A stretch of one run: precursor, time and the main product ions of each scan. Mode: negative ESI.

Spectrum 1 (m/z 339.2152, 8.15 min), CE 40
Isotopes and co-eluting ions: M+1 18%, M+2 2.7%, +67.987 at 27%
m=99.080 i=3, m=155.143 i=3, m=215.009 i=2, m=215.036 i=1, m=225.222 i=6, m=269.213 i=1, m=271.201 i=2, m=271.228 i=100, m=339.215 i=53

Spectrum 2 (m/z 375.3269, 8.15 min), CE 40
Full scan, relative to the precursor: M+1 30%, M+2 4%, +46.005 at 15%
m=81.033 i=2, m=102.956 i=11, m=112.985 i=2, m=122.037 i=1, m=170.946 i=1, m=213.763 i=6, m=238.931 i=2, m=300.987 i=2, m=314.991 i=1, m=331.342 i=1, m=333.317 i=7, m=375.327 i=100

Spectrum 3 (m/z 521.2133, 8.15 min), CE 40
m=99.008 i=2, m=112.984 i=100, m=180.972 i=15, m=248.932 i=2, m=248.960 i=45, m=299.207 i=1, m=300.995 i=1, m=316.948 i=15, m=421.199 i=4, m=489.187 i=4, m=507.206 i=2

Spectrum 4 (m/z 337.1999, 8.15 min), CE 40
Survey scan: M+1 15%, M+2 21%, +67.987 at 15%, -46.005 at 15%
m=83.049 i=15, m=96.960 i=5, m=99.081 i=5, m=104.984 i=5, m=132.979 i=5, m=187.000 i=3, m=225.225 i=9, m=251.201 i=17, m=256.986 i=4, m=269.212 i=100, m=276.993 i=8, m=286.359 i=3, m=297.000 i=5, m=300.998 i=9, m=316.990 i=10, m=337.201 i=56

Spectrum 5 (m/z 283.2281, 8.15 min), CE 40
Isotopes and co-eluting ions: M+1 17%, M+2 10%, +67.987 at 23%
m=86.120 i=3, m=128.995 i=3, m=146.983 i=3, m=166.992 i=3, m=194.987 i=4, m=197.031 i=3, m=214.993 i=6, m=216.989 i=8, m=223.000 i=4, m=242.986 i=5, m=262.993 i=6, m=268.038 i=3, m=283.228 i=100

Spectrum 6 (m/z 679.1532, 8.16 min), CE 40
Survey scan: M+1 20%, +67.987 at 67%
m=62.931 i=39, m=112.985 i=63, m=300.971 i=74, m=301.010 i=100, m=484.460 i=45

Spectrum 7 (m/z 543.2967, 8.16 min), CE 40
m=112.984 i=100, m=130.164 i=4, m=133.029 i=7, m=134.038 i=9, m=148.054 i=5, m=160.017 i=13, m=161.026 i=6, m=175.039 i=23, m=180.975 i=11, m=193.052 i=10, m=214.085 i=30, m=214.111 i=28, m=221.124 i=3, m=248.962 i=6, m=271.228 i=64, m=301.006 i=12, m=339.215 i=63, m=365.350 i=4, m=397.807 i=3, m=407.208 i=14, m=435.264 i=4, m=451.254 i=5, m=469.265 i=9, m=475.352 i=3, m=543.296 i=56

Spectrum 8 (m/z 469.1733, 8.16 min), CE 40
m=76.032 i=7, m=96.960 i=22, m=112.984 i=46, m=132.104 i=7, m=146.962 i=22, m=156.159 i=7, m=174.958 i=27, m=180.974 i=9, m=214.135 i=85, m=214.161 i=26, m=248.964 i=14, m=265.147 i=50, m=301.009 i=20, m=323.158 i=12, m=325.175 i=9, m=333.204 i=43, m=355.182 i=100, m=401.187 i=35

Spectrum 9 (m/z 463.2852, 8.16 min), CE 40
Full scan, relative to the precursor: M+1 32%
m=102.949 i=13, m=131.153 i=8, m=135.046 i=9, m=146.939 i=14, m=176.866 i=7, m=190.929 i=16, m=214.021 i=9, m=214.051 i=7, m=214.087 i=7, m=214.128 i=43, m=214.166 i=16, m=265.151 i=10, m=300.986 i=22, m=361.986 i=7, m=376.429 i=8, m=395.117 i=9, m=446.526 i=7, m=463.285 i=100

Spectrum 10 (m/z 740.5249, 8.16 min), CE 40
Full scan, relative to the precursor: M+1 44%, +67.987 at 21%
m=78.958 i=62, m=152.995 i=74, m=279.232 i=100, m=281.248 i=96, m=300.966 i=16, m=301.007 i=59, m=303.934 i=14, m=711.551 i=24, m=740.526 i=63

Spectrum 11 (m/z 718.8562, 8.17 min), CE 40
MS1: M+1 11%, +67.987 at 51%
m=70.098 i=13, m=127.022 i=16, m=165.865 i=15, m=260.122 i=14, m=276.141 i=17, m=300.981 i=100, m=711.279 i=24, m=711.399 i=19

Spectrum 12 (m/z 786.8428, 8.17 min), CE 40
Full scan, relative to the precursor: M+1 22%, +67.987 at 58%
m=215.269 i=100, m=300.968 i=59, m=301.006 i=72, m=483.973 i=33

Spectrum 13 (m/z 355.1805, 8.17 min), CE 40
m=118.966 i=4, m=127.051 i=3, m=160.977 i=7, m=172.978 i=4, m=175.986 i=3, m=190.968 i=3, m=190.990 i=6, m=212.880 i=3, m=218.986 i=8, m=228.992 i=6, m=297.248 i=4, m=300.967 i=5, m=301.007 i=7, m=314.992 i=4, m=321.143 i=5, m=323.159 i=8, m=325.175 i=12, m=327.189 i=4, m=334.996 i=5, m=340.177 i=3, m=353.166 i=20, m=355.181 i=100

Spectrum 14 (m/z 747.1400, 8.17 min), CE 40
m=59.013 i=8, m=78.958 i=33, m=152.997 i=30, m=171.007 i=7, m=221.121 i=16, m=255.233 i=55, m=256.236 i=31, m=268.875 i=5, m=279.233 i=100, m=280.236 i=86, m=281.250 i=11, m=300.992 i=19, m=315.792 i=5, m=333.170 i=5

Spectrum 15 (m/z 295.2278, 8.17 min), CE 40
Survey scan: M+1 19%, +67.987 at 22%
m=57.033 i=1, m=125.097 i=1, m=130.983 i=1, m=137.098 i=1, m=139.077 i=1, m=139.114 i=1, m=141.129 i=1, m=155.143 i=4, m=158.978 i=3, m=216.933 i=2, m=251.237 i=3, m=277.217 i=2, m=295.228 i=100

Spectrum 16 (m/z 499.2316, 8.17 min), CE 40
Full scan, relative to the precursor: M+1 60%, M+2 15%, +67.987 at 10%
m=75.010 i=5, m=84.990 i=7, m=98.000 i=39, m=99.008 i=43, m=112.985 i=54, m=114.988 i=11, m=130.983 i=12, m=158.978 i=36, m=180.973 i=8, m=216.042 i=34, m=216.069 i=27, m=226.947 i=6, m=226.965 i=28, m=264.993 i=6, m=267.070 i=6, m=294.957 i=10, m=295.228 i=38, m=299.201 i=29, m=300.996 i=18, m=301.217 i=37, m=317.213 i=16, m=355.233 i=9, m=363.216 i=37, m=399.217 i=82, m=421.206 i=23, m=431.247 i=39, m=453.232 i=9, m=459.894 i=7, m=467.205 i=91, m=471.241 i=7, m=499.231 i=100

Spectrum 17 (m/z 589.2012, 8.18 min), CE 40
m=99.008 i=3, m=112.984 i=100, m=180.972 i=20, m=248.932 i=2, m=248.960 i=50, m=299.205 i=2, m=300.966 i=2, m=301.009 i=3, m=316.948 i=29, m=384.937 i=5, m=421.199 i=5, m=489.186 i=3, m=557.182 i=1

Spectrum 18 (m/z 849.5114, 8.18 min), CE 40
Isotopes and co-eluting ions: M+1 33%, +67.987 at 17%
m=78.958 i=88, m=198.998 i=45, m=210.229 i=50, m=238.214 i=47, m=261.063 i=61, m=268.320 i=49, m=300.990 i=100

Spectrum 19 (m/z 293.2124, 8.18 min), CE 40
m=89.023 i=50, m=92.995 i=4, m=96.959 i=65, m=157.010 i=34, m=185.120 i=5, m=236.109 i=5, m=249.223 i=7, m=252.990 i=6, m=272.999 i=5, m=291.197 i=4, m=293.217 i=100

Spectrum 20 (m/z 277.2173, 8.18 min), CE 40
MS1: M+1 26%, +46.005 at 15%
m=79.957 i=3, m=85.955 i=2, m=121.029 i=5, m=161.002 i=2, m=162.212 i=2, m=175.193 i=3, m=192.991 i=8, m=209.006 i=4, m=209.081 i=4, m=216.992 i=3, m=228.991 i=4, m=256.987 i=7, m=277.217 i=100

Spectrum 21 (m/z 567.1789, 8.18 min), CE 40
m=112.985 i=100, m=114.989 i=10, m=130.984 i=24, m=158.977 i=58, m=162.852 i=10, m=173.965 i=10, m=180.975 i=10, m=221.748 i=14, m=226.969 i=28, m=294.957 i=21, m=295.231 i=40, m=300.992 i=28, m=363.221 i=28

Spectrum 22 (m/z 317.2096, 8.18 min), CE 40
m=112.985 i=100, m=180.972 i=12, m=248.961 i=3, m=317.210 i=8

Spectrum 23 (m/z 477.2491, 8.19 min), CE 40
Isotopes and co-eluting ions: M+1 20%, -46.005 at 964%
m=55.892 i=26, m=156.038 i=37, m=194.954 i=29, m=274.999 i=35, m=300.970 i=100, m=301.012 i=75, m=399.225 i=38, m=431.249 i=68

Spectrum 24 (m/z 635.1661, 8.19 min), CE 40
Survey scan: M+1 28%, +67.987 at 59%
m=92.062 i=14, m=214.262 i=100, m=216.245 i=16, m=300.973 i=33, m=301.012 i=31

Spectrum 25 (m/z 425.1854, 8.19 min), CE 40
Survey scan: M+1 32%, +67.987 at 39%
m=112.985 i=7, m=146.962 i=8, m=165.923 i=5, m=174.958 i=8, m=221.744 i=8, m=248.152 i=5, m=288.941 i=7, m=331.344 i=4, m=349.173 i=13, m=351.190 i=8, m=379.181 i=100, m=404.989 i=6, m=425.187 i=25

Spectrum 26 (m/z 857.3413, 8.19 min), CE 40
m=69.010 i=12, m=78.958 i=44, m=113.125 i=14, m=241.015 i=19, m=279.233 i=72, m=301.001 i=100, m=709.776 i=26, m=709.897 i=25, m=775.072 i=14

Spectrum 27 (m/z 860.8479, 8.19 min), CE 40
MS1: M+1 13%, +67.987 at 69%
m=203.058 i=9, m=204.918 i=8, m=213.807 i=100, m=213.833 i=38, m=300.985 i=39, m=523.584 i=9

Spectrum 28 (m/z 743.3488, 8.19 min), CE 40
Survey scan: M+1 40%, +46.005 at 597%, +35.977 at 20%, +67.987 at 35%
m=55.082 i=12, m=102.917 i=17, m=149.934 i=14, m=215.790 i=59, m=215.815 i=100, m=249.191 i=16, m=279.233 i=19, m=301.006 i=33, m=468.698 i=16, m=511.609 i=17

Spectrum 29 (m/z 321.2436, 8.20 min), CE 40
m=88.996 i=4, m=133.094 i=6, m=146.962 i=8, m=174.957 i=15, m=178.838 i=5, m=209.156 i=12, m=240.991 i=10, m=253.027 i=8, m=253.054 i=25, m=253.221 i=7, m=254.988 i=7, m=281.009 i=7, m=301.001 i=42, m=303.237 i=16, m=321.248 i=100

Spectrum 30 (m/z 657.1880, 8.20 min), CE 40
m=74.020 i=23, m=84.895 i=25, m=112.986 i=100, m=156.844 i=30, m=198.886 i=26, m=207.951 i=26, m=248.962 i=50, m=272.135 i=33, m=300.964 i=57, m=301.009 i=51, m=316.950 i=29, m=394.942 i=28

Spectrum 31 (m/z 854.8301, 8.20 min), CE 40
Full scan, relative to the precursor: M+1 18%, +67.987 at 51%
m=63.000 i=31, m=196.895 i=30, m=286.016 i=28, m=295.142 i=30, m=300.977 i=100, m=314.224 i=30, m=649.750 i=30

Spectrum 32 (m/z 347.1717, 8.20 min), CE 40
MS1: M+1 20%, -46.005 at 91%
m=52.020 i=9, m=75.008 i=10, m=198.807 i=10, m=223.242 i=10, m=240.991 i=13, m=300.990 i=100, m=306.984 i=11, m=326.990 i=20

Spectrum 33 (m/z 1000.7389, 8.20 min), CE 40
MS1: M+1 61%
m=77.064 i=11, m=141.103 i=9, m=202.102 i=9, m=215.964 i=100, m=279.234 i=57, m=300.996 i=27, m=1000.740 i=57

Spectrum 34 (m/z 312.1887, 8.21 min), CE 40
m=59.013 i=15, m=60.016 i=3, m=146.961 i=9, m=147.965 i=6, m=149.096 i=100, m=150.070 i=2, m=150.100 i=88, m=174.940 i=4, m=174.955 i=17, m=175.959 i=21, m=183.012 i=4, m=184.017 i=3, m=244.200 i=31, m=250.229 i=6, m=294.223 i=2, m=300.971 i=9, m=301.015 i=6

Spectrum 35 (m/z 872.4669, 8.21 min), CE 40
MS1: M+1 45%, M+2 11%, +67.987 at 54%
m=224.883 i=14, m=300.979 i=100, m=301.022 i=27, m=664.122 i=13, m=710.254 i=25

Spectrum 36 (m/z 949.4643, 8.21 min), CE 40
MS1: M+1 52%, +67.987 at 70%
m=130.053 i=16, m=161.083 i=13, m=215.012 i=91, m=215.039 i=100, m=301.007 i=27, m=373.792 i=15, m=620.414 i=16, m=855.454 i=17

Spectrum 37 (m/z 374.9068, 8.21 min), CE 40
m=81.034 i=14, m=102.956 i=100, m=112.986 i=18, m=122.037 i=16, m=170.945 i=15, m=238.931 i=25, m=300.972 i=7, m=301.010 i=10, m=331.341 i=11, m=333.316 i=80, m=355.003 i=8

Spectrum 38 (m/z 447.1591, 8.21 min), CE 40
m=59.013 i=3, m=118.966 i=3, m=130.966 i=2, m=146.960 i=48, m=160.977 i=2, m=174.930 i=3, m=174.955 i=100, m=208.978 i=2, m=225.008 i=7, m=242.917 i=2, m=242.944 i=48, m=243.196 i=4, m=300.975 i=4, m=301.017 i=2, m=310.931 i=7, m=311.185 i=8, m=366.993 i=1

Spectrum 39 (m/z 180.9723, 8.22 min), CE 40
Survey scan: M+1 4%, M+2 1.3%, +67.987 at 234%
m=59.013 i=2, m=68.995 i=1, m=71.013 i=2, m=84.990 i=1, m=89.023 i=2, m=101.023 i=2, m=112.985 i=100, m=166.027 i=2

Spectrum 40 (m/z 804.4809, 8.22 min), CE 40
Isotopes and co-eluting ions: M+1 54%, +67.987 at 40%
m=56.964 i=11, m=78.958 i=29, m=93.124 i=12, m=109.100 i=13, m=117.959 i=13, m=152.996 i=24, m=277.221 i=19, m=279.236 i=36, m=281.252 i=21, m=300.988 i=100, m=653.440 i=16, m=709.549 i=33, m=736.504 i=15

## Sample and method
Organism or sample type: Triticum aestivum
Acquired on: Thermo Q Exactive HF-X Orbitrap
Method: negative polarity, C18
Strain: Zhoumai 22
Material: grain
Extract: 80% methanol
Run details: cultivar: ZM22; sample source: wheat grains
Study: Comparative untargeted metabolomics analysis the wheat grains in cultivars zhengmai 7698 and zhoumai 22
